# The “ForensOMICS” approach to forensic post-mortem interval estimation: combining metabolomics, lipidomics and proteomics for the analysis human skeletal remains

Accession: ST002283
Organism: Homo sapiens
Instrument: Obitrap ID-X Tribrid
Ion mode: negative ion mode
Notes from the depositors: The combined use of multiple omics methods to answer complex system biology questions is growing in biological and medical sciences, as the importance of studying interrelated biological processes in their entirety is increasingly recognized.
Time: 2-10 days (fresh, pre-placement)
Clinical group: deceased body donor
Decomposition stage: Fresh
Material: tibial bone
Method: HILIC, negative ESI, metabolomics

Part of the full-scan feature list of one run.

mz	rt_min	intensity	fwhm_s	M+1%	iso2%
808.152	2.70	6.7e4	7	-	-
809.151	2.70	5.6e4	6	47	-
510.879	2.70	4.9e4	11	-	-
445.258	2.71	6.5e4	8	30	-
374.905	2.71	6.3e4	11	-	-
773.375	2.71	4.9e4	7	-	-
464.312	2.71	4.4e4	7	-	-
516.836	2.71	3.0e4	9	-	-
559.344	2.72	6.1e4	7	49	-
1067.012	2.72	5.0e4	9	28	-
399.273	2.72	4.2e4	13	-	-
605.334	2.72	4.0e4	8	-	-
517.297	2.72	3.1e4	5	-	-
442.892	2.73	6.1e4	11	-	-
374.326	2.73	4.2e4	6	-	-
697.486	2.73	3.1e4	7	-	-
772.374	2.74	7.3e4	8	-	-
730.327	2.74	5.3e4	8	-	-
578.866	2.74	4.0e4	9	-	-
1107.566	2.75	4.6e4	3	72	-
567.086	2.75	3.0e4	8	-	-
988.984	2.76	6.2e4	7	-	-
467.237	2.76	4.2e4	5	-	-
521.081	2.77	6.8e4	5	52	33
558.330	2.77	5.2e4	9	-	-
511.346	2.77	3.9e4	3	-	-
1010.579	2.77	3.8e4	4	-	-
694.305	2.77	3.3e4	3	-	-
460.307	2.77	3.1e4	4	-	-
626.317	2.77	3.1e4	4	-	-
597.194	2.77	3.0e4	3	-	-
993.589	2.78	1.3e5	5	60	-
373.261	2.78	9.5e4	3	26	-
403.321	2.78	9.5e4	6	-	-
509.349	2.78	8.5e4	5	-	-
400.279	2.78	7.3e4	3	-	-
411.268	2.78	7.0e4	5	-	-
642.376	2.78	6.6e4	18	-	-
648.368	2.78	6.6e4	26	-	-
620.322	2.78	5.4e4	4	-	-
622.428	2.78	3.5e4	3	-	-
440.282	2.79	1.5e5	4	-	-
630.399	2.79	1.4e5	3	43	-
439.282	2.79	1.4e5	5	-	-
875.526	2.79	1.2e5	5	55	-
475.341	2.79	9.6e4	6	-	-
357.161	2.79	9.4e4	5	-	-
701.591	2.79	8.6e4	5	-	-
395.242	2.79	7.1e4	6	-	-
873.511	2.79	6.6e4	6	62	-
396.257	2.79	6.4e4	5	-	-
705.583	2.79	6.4e4	3	-	-
423.143	2.79	6.2e4	5	-	-
484.328	2.79	6.2e4	3	-	-
830.577	2.79	4.4e4	2	-	-
854.624	2.79	4.1e4	2	-	-
660.547	2.79	4.0e4	3	-	-
905.539	2.79	3.3e4	3	-	-
977.798	2.79	3.3e4	2	-	-
409.289	2.79	3.2e4	5	-	-
1113.016	2.79	3.1e4	5	-	-
683.420	2.80	9.3e4	16	-	-
594.394	2.80	8.9e4	3	-	-
710.290	2.80	8.8e4	5	30	-
453.356	2.80	7.9e4	5	32	-
688.309	2.80	6.8e4	5	-	-
976.282	2.80	6.5e4	6	-	-
914.251	2.80	6.3e4	4	37	-
561.377	2.80	6.0e4	7	-	-
659.473	2.80	5.5e4	6	-	-
732.437	2.80	5.0e4	16	-	-
402.284	2.80	4.7e4	8	-	-
524.367	2.80	4.0e4	4	-	-
533.289	2.80	3.7e4	5	-	-
698.317	2.80	3.6e4	3	-	-
496.316	2.80	3.6e4	6	-	-
553.394	2.80	3.3e4	4	-	-
440.355	2.80	3.3e4	3	-	-
571.339	2.80	3.2e4	3	-	-
371.235	2.80	3.2e4	2	-	-
497.295	2.80	3.2e4	12	-	-
834.291	2.80	3.1e4	5	-	-
707.562	2.80	3.0e4	3	-	-
641.373	2.81	1.3e5	18	-	-
908.295	2.81	1.1e5	5	37	-
1111.002	2.81	7.8e4	5	-	-
859.533	2.81	7.4e4	4	62	-
447.294	2.81	7.3e4	7	-	-
688.389	2.81	6.6e4	32	-	-
586.357	2.81	5.6e4	10	-	-
589.445	2.81	5.0e4	13	-	-
566.378	2.81	4.9e4	4	-	-
661.399	2.81	4.3e4	14	-	-
693.492	2.81	4.1e4	9	-	-
373.239	2.81	4.0e4	3	-	-
427.316	2.81	3.9e4	5	-	-
643.374	2.81	3.4e4	19	-	-
766.304	2.81	3.3e4	5	-	-
353.162	2.82	1.2e5	5	-	-
421.297	2.82	1.2e5	13	-	-
615.460	2.82	7.4e4	15	62	-
439.352	2.82	6.9e4	16	-	-
778.277	2.82	6.4e4	5	54	-
441.279	2.82	6.4e4	5	-	-
846.263	2.82	6.3e4	5	-	-
396.205	2.82	5.7e4	6	-	-
659.544	2.82	5.4e4	3	-	-
773.485	2.82	5.4e4	18	72	-
519.388	2.82	5.0e4	15	-	-
411.321	2.82	4.4e4	4	-	-
562.268	2.82	4.4e4	4	-	-
577.394	2.82	4.1e4	4	-	-
409.305	2.82	4.0e4	5	-	-
610.389	2.82	4.0e4	3	-	-
797.576	2.82	3.9e4	4	-	-
409.330	2.82	3.6e4	5	-	-
529.286	2.82	3.5e4	3	-	-
428.300	2.82	3.4e4	3	-	-
377.181	2.82	3.4e4	5	-	-
1044.269	2.82	3.3e4	3	-	-
482.358	2.83	1.3e5	4	-	-
495.313	2.83	1.3e5	5	-	-
579.410	2.83	1.3e5	5	46	-
763.572	2.83	1.1e5	16	61	-
731.438	2.83	9.6e4	24	-	-
572.341	2.83	7.2e4	13	-	-
463.377	2.83	6.9e4	6	39	-
496.409	2.83	6.8e4	5	-	-
806.622	2.83	6.7e4	13	-	-
421.278	2.83	5.9e4	11	-	-
459.196	2.83	4.2e4	7	-	-
644.381	2.83	4.0e4	6	-	-
532.821	2.83	3.8e4	7	-	-
567.410	2.83	3.6e4	7	-	-
840.564	2.83	3.6e4	12	-	-
430.926	2.83	3.4e4	12	-	-
372.274	2.83	3.3e4	12	-	-
701.482	2.83	3.0e4	4	-	-
630.366	2.83	3.0e4	10	-	-
620.409	2.84	8.0e4	3	-	-
476.346	2.84	6.0e4	6	-	-
584.390	2.84	5.9e4	6	-	-
621.417	2.84	5.8e4	5	-	-
383.351	2.84	4.9e4	8	-	-
640.297	2.84	4.4e4	13	-	-
807.425	2.84	4.2e4	13	-	-
518.284	2.84	4.0e4	7	-	-
658.543	2.84	3.6e4	6	-	-
642.196	2.84	3.6e4	2	-	-
652.463	2.84	3.4e4	4	-	-
461.336	2.84	3.4e4	5	-	-
470.358	2.85	6.3e4	6	-	-
665.358	2.85	6.0e4	5	-	-
511.319	2.85	4.9e4	8	-	-
503.373	2.85	4.8e4	5	-	-
775.179	2.85	4.4e4	3	-	-
354.030	2.85	3.8e4	7	-	-
376.106	2.85	3.5e4	15	-	-
505.334	2.86	1.1e5	7	-	-
375.255	2.86	9.2e4	13	-	-
1091.720	2.86	7.6e4	7	54	-
473.307	2.86	6.8e4	14	-	-
826.200	2.86	4.5e4	5	-	-
1103.014	2.86	4.2e4	3	-	-
837.606	2.86	4.0e4	6	-	-
374.316	2.86	3.5e4	6	-	-
961.622	2.87	1.4e5	5	-	-
471.157	2.87	1.3e5	8	-	-
820.243	2.87	1.2e5	5	-	-
805.619	2.87	1.1e5	14	-	-
531.361	2.87	9.5e4	5	-	-
379.320	2.87	8.3e4	5	-	-
547.179	2.87	8.1e4	6	-	-
459.321	2.87	7.3e4	5	-	-
727.497	2.87	6.6e4	9	-	-
1071.657	2.87	5.2e4	3	-	-
735.502	2.87	5.0e4	9	-	-
477.342	2.87	4.9e4	12	-	-
562.382	2.87	4.5e4	9	-	-
718.363	2.87	4.4e4	9	-	-
395.200	2.87	4.1e4	5	-	-
550.384	2.87	4.1e4	7	-	-
695.445	2.87	4.0e4	6	-	-
362.939	2.87	3.6e4	12	-	-
987.387	2.87	3.6e4	6	-	-
433.315	2.87	3.4e4	5	-	-
358.282	2.87	3.3e4	6	-	-
696.444	2.87	3.3e4	8	-	-
431.172	2.87	3.1e4	8	-	-
751.140	2.87	7.4e4	6	-	-
375.207	2.87	6.8e4	6	-	-
919.401	2.87	5.7e4	5	-	-
379.352	2.87	5.2e4	8	-	-
540.364	2.87	5.1e4	8	-	-
851.415	2.87	4.7e4	6	-	-
721.456	2.87	4.5e4	5	-	-
453.924	2.87	4.4e4	13	-	-
888.230	2.87	4.3e4	5	-	-
639.459	2.87	3.2e4	13	-	-
463.214	2.87	3.1e4	5	-	-
923.501	2.88	1.6e5	5	73	-
485.209	2.88	8.5e4	6	-	-
411.204	2.88	7.3e4	6	-	-
659.447	2.88	5.9e4	5	-	-
422.219	2.88	4.5e4	8	-	-
468.180	2.88	3.4e4	4	-	-
474.156	2.89	1.6e5	9	-	-
476.156	2.89	1.5e5	7	-	-
437.265	2.89	1.3e5	6	45	-
475.325	2.89	1.2e5	5	-	-
653.465	2.89	1.1e5	7	67	-
491.317	2.89	1.1e5	5	-	-
422.111	2.89	1.1e5	14	-	-
686.490	2.89	1.0e5	8	-	-
357.279	2.89	1.0e5	7	-	-
621.183	2.89	1.0e5	6	-	-
453.320	2.89	1.0e5	5	-	-
473.155	2.89	9.9e4	6	-	-
757.157	2.89	9.8e4	8	-	-
747.527	2.89	9.7e4	5	-	-
429.177	2.89	9.1e4	6	-	-
683.153	2.89	8.7e4	8	-	-
962.625	2.89	8.5e4	4	-	-
1104.968	2.89	8.4e4	5	-	-
553.196	2.89	8.3e4	6	-	-
603.410	2.89	7.5e4	5	-	-
494.150	2.89	7.3e4	11	-	-
615.166	2.89	7.2e4	9	-	-
605.426	2.89	6.8e4	5	-	-
479.192	2.89	6.6e4	5	-	-
524.297	2.89	6.3e4	10	-	-
945.482	2.89	6.1e4	4	-	-
825.144	2.89	5.9e4	7	-	-
391.250	2.89	5.8e4	9	-	-
625.260	2.89	5.7e4	6	-	-
791.418	2.89	5.6e4	8	-	-
678.478	2.89	5.4e4	7	-	-
550.300	2.89	5.4e4	6	-	-
353.198	2.89	5.0e4	5	-	-
983.604	2.89	5.0e4	4	-	-
641.477	2.89	4.9e4	9	-	-
419.300	2.89	4.7e4	7	-	-
589.284	2.89	4.6e4	6	-	-
993.405	2.89	4.3e4	7	-	-
657.546	2.89	4.2e4	8	-	-
422.300	2.89	3.6e4	13	-	-
472.160	2.89	3.6e4	8	-	-
395.943	2.89	3.5e4	9	-	-
479.335	2.89	3.4e4	5	-	-
807.623	2.89	3.4e4	13	-	-
547.141	2.89	3.2e4	4	-	-
591.242	2.89	3.1e4	8	-	-
647.427	2.90	1.5e5	5	-	-
877.764	2.90	1.4e5	5	54	-
780.560	2.90	1.2e5	6	60	-
508.373	2.90	1.2e5	5	43	-
503.339	2.90	1.2e5	4	51	-
359.261	2.90	1.0e5	8	-	-
689.170	2.90	1.0e5	5	25	-
469.127	2.90	9.1e4	7	-	-
679.476	2.90	8.5e4	6	41	-
449.159	2.90	8.4e4	7	41	-
463.325	2.90	8.0e4	10	-	-
730.542	2.90	7.9e4	5	57	-
612.298	2.90	7.7e4	9	46	-
397.305	2.90	7.7e4	6	-	-
498.304	2.90	7.6e4	8	-	-
665.427	2.90	7.4e4	5	46	-
468.895	2.90	7.2e4	8	-	-
894.645	2.90	6.9e4	4	60	-
449.268	2.90	6.0e4	9	-	-
577.409	2.90	6.0e4	5	-	-
452.310	2.90	5.7e4	16	-	-
351.082	2.90	5.4e4	7	-	-
928.785	2.90	5.3e4	7	-	-
593.425	2.90	4.9e4	6	-	-
644.195	2.90	4.9e4	4	-	-
499.307	2.90	4.5e4	5	-	-
693.340	2.90	4.4e4	10	-	-
588.284	2.90	4.3e4	7	-	-
711.350	2.90	4.3e4	10	-	-
411.233	2.90	4.2e4	4	-	-
719.367	2.90	4.2e4	6	-	-
465.168	2.90	3.8e4	17	-	-
858.573	2.90	3.7e4	8	-	-
925.419	2.90	3.7e4	3	-	-
572.305	2.90	3.6e4	3	-	-
713.472	2.90	3.5e4	14	-	-
783.428	2.90	3.3e4	9	-	-
465.339	2.90	3.1e4	7	-	-
466.363	2.90	3.0e4	4	-	-
606.544	2.91	1.3e5	3	35	-
580.383	2.91	1.2e5	10	42	-
655.568	2.91	8.7e4	7	62	-
485.336	2.91	7.7e4	5	-	-
435.321	2.91	7.3e4	5	-	-
633.471	2.91	6.7e4	11	51	-
927.782	2.91	5.5e4	8	-	-
400.907	2.91	4.1e4	13	-	-
375.273	2.91	4.0e4	9	-	-
759.522	2.91	4.0e4	5	-	-
601.375	2.91	3.7e4	10	-	-
857.431	2.91	3.6e4	6	-	-
564.325	2.91	3.3e4	4	-	-
662.419	2.91	3.0e4	4	-	-
594.852	2.92	1.1e5	11	-	-
521.325	2.92	8.8e4	5	-	-
437.336	2.92	8.5e4	6	33	24
452.860	2.92	6.0e4	15	-	-
384.873	2.92	5.9e4	7	-	-
709.487	2.92	4.0e4	15	-	-
774.483	2.92	3.6e4	10	-	-
642.195	2.92	3.4e4	3	-	-
524.367	2.93	3.1e4	6	-	-
464.834	2.94	5.2e4	12	-	-
751.497	2.94	3.3e4	11	-	-
522.354	2.95	8.8e4	5	55	-
411.268	2.95	8.3e4	4	21	40
370.242	2.95	8.3e4	6	-	-
555.351	2.95	3.8e4	5	-	-
511.282	2.95	3.3e4	6	-	-
807.583	2.95	3.3e4	4	-	-
600.373	2.96	1.1e5	18	-	-
395.264	2.96	1.1e5	6	-	-
492.314	2.96	8.4e4	3	30	-
541.372	2.96	8.1e4	5	40	-
772.483	2.96	8.1e4	19	-	-
561.301	2.96	7.3e4	4	47	-
487.341	2.96	7.3e4	4	46	-
606.321	2.96	6.6e4	5	44	56
486.342	2.96	5.6e4	13	-	-
534.282	2.96	5.5e4	4	-	-
583.213	2.96	5.1e4	20	-	-
396.846	2.96	4.7e4	7	-	-
532.821	2.96	4.5e4	5	-	-
564.388	2.96	4.4e4	8	52	-
634.341	2.96	4.4e4	10	-	-
425.336	2.96	4.3e4	6	-	-
559.305	2.96	4.0e4	4	-	-
423.321	2.96	3.8e4	7	-	-
658.505	2.96	3.6e4	3	-	-
522.329	2.96	3.5e4	4	-	-
620.352	2.96	3.2e4	5	-	-
730.436	2.97	1.5e5	46	-	-
439.282	2.97	1.3e5	5	36	65
403.262	2.97	1.2e5	4	30	-
387.201	2.97	1.1e5	5	25	-
753.622	2.97	7.7e4	3	76	-
728.494	2.97	7.5e4	4	39	-
438.287	2.97	7.0e4	5	-	-
396.257	2.97	6.7e4	3	-	-
431.190	2.97	6.2e4	4	-	-
387.285	2.97	5.1e4	4	-	-
701.473	2.97	5.1e4	3	-	-
1114.013	2.97	4.7e4	4	-	-
409.289	2.97	4.6e4	4	-	-
365.244	2.97	4.6e4	4	-	-
702.477	2.97	4.0e4	5	-	-
475.352	2.97	3.7e4	4	-	-
617.474	2.97	3.4e4	9	-	-
619.351	2.97	3.4e4	4	-	-
736.374	2.97	3.3e4	7	-	-
513.363	2.97	3.2e4	2	-	-
414.078	2.97	3.0e4	4	-	-
586.324	2.98	3.5e4	5	-	-
369.172	2.99	9.7e4	11	-	-
369.157	3.00	1.4e5	46	-	-
391.260	3.00	1.2e5	11	22	33
416.282	3.00	9.5e4	24	25	-
442.892	3.00	6.6e4	25	-	-
411.321	3.00	5.5e4	6	38	-
647.126	3.00	3.9e4	4	-	-
473.336	3.00	3.5e4	6	-	-
645.128	3.00	3.4e4	5	64	-
387.095	3.00	3.0e4	4	-	-
467.336	3.01	5.4e4	6	-	-
401.923	3.01	3.8e4	22	-	-
527.393	3.02	3.2e4	11	42	-
773.375	3.03	5.3e4	21	-	-
409.305	3.04	5.6e4	6	25	-
468.341	3.04	3.7e4	6	-	-
366.086	3.04	3.7e4	24	-	-
582.375	3.05	3.3e4	6	38	-
451.352	3.06	5.9e4	6	36	-
374.905	3.06	5.5e4	24	-	-
449.338	3.06	4.1e4	9	-	-
600.287	3.07	1.3e5	6	-	-
872.236	3.07	3.1e4	6	-	-
736.261	3.09	5.3e4	7	45	-
929.574	3.09	3.9e4	5	76	-
584.262	3.09	3.7e4	5	-	-
367.085	3.09	3.6e4	16	-	-
622.368	3.09	3.3e4	5	-	-
668.274	3.10	8.9e4	6	25	-
804.248	3.10	4.1e4	6	-	-
601.290	3.10	3.5e4	6	-	-
401.289	3.11	1.2e5	7	23	-
967.566	3.11	6.6e4	5	61	51
719.562	3.11	6.4e4	4	48	-
495.366	3.11	6.0e4	7	-	-
